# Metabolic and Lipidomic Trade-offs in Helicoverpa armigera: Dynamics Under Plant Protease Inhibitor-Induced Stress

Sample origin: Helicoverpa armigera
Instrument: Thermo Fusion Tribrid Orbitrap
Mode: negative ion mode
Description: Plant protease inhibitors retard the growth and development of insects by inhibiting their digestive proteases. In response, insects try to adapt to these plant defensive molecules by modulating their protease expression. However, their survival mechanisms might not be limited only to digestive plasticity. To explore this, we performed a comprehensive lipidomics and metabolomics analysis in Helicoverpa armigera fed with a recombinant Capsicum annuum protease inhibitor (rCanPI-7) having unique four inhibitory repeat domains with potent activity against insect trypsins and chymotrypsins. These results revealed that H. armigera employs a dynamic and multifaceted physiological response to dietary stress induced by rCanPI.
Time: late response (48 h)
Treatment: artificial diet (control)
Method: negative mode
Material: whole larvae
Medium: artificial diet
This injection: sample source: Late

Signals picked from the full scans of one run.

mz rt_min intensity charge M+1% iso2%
708.8100 16.39 1.6e4 - - -
501.8569 16.39 1.5e4 - - -
1104.7094 16.39 1.2e4 - - -
655.8161 16.39 1.1e4 - - -
616.7708 16.42 1.6e4 - - -
684.7584 16.42 1.6e4 - - -
497.1389 16.42 1.4e4 - - -
482.7926 16.42 1.1e4 - - -
652.8024 16.42 1.1e4 - - -
945.8273 16.42 1.0e4 - - -
857.7820 16.42 1.0e4 - - -
727.0529 16.42 9.0e3 - - -
401.9259 16.45 5.8e4 - - -
595.8598 16.45 3.9e4 - - -
598.9350 16.45 1.8e4 - - -
789.7944 16.45 1.2e4 - - -
585.8312 16.48 1.7e4 - - -
529.8690 16.48 1.6e4 - - -
255.9221 16.48 1.1e4 - - -
842.7883 16.51 5.6e4 - - -
250.9649 16.51 9.3e3 - - -
459.8847 16.54 3.6e4 - - -
498.9136 16.54 1.3e4 - - -
571.4984 16.54 1.1e4 - - -
836.7749 16.54 1.0e4 - - -
764.7719 16.57 4.1e4 - - -
739.8087 16.57 2.0e4 - - -
653.8190 16.57 1.5e4 - - -
752.7460 16.57 1.4e4 - - -
700.8000 16.57 1.3e4 - - -
825.3214 16.57 1.2e4 - - -
756.7403 16.57 9.9e3 - - -
847.8037 16.57 9.8e3 - - -
1117.7558 16.57 9.2e3 - - -
610.5620 16.60 1.9e4 - - -
458.8686 16.60 1.9e4 - - -
876.7835 16.60 1.0e4 - - -
826.3203 16.60 1.0e4 - - -
1040.7377 16.60 9.1e3 - - -
599.5304 16.63 1.4e4 - - -
565.1264 16.63 1.3e4 - - -
696.7843 16.66 5.0e4 - - -
754.3550 16.66 1.2e4 - - -
788.7779 16.66 9.3e3 - - -
744.3262 16.66 9.1e3 - - -
843.7916 16.66 9.0e3 - - -
240.9289 16.69 4.9e4 - - -
478.9452 16.69 1.7e4 - - -
513.8823 16.69 1.7e4 - - -
670.8225 16.69 1.6e4 - - -
1113.7412 16.69 1.2e4 - - -
786.3134 16.69 1.1e4 1 79 -
357.0936 16.69 9.0e3 - - -
916.7025 16.72 2.2e4 1 61 -
546.9333 16.72 2.1e4 - - -
420.2509 16.72 1.3e4 - - -
573.8557 16.72 1.2e4 - - -
927.3029 16.72 1.1e4 - - -
844.7859 16.72 1.0e4 - - -
695.5051 16.72 9.0e3 - - -
318.9475 16.75 1.5e4 - - -
734.7944 16.75 1.1e4 - - -
733.3693 16.75 1.1e4 - - -
602.8349 16.75 1.1e4 - - -
758.3325 16.75 1.1e4 - - -
962.8301 16.75 9.8e3 - - -
910.7760 16.78 3.8e4 1 24 -
443.8979 16.78 3.7e4 - - -
614.9205 16.81 1.4e4 - - -
1124.7703 16.81 1.1e4 - - -
958.8162 16.81 1.0e4 - - -
752.3190 16.81 9.6e3 - - -
705.8177 16.84 3.0e4 - - -
681.3529 16.84 1.1e4 - - -
584.8151 16.84 1.1e4 - - -
874.7857 16.87 1.2e4 - - -
889.2933 16.87 9.7e3 - - -
908.7788 16.90 5.9e4 - - -
656.3518 16.90 1.1e4 - - -
672.8205 16.90 1.0e4 - - -
1161.7799 16.90 9.8e3 - - -
893.3087 16.93 1.5e4 - - -
682.9081 16.93 1.3e4 - - -
1034.7252 16.93 1.3e4 - - -
727.0534 16.93 9.3e3 - - -
609.5586 16.96 5.0e4 - - -
325.1846 16.96 2.0e4 - - -
768.7880 16.96 1.3e4 - - -
766.7688 16.99 1.4e4 - - -
537.9011 17.02 7.0e4 - - -
663.8475 17.02 3.5e4 - - -
733.8329 17.02 1.2e4 - - -
549.8911 17.02 9.8e3 - - -
637.8308 17.05 2.7e4 - - -
731.8357 17.05 2.6e4 - - -
799.8236 17.05 2.0e4 - - -
806.7982 17.05 1.4e4 - - -
571.8414 17.05 1.2e4 - - -
390.8810 17.05 1.2e4 - - -
753.3186 17.05 1.1e4 - - -
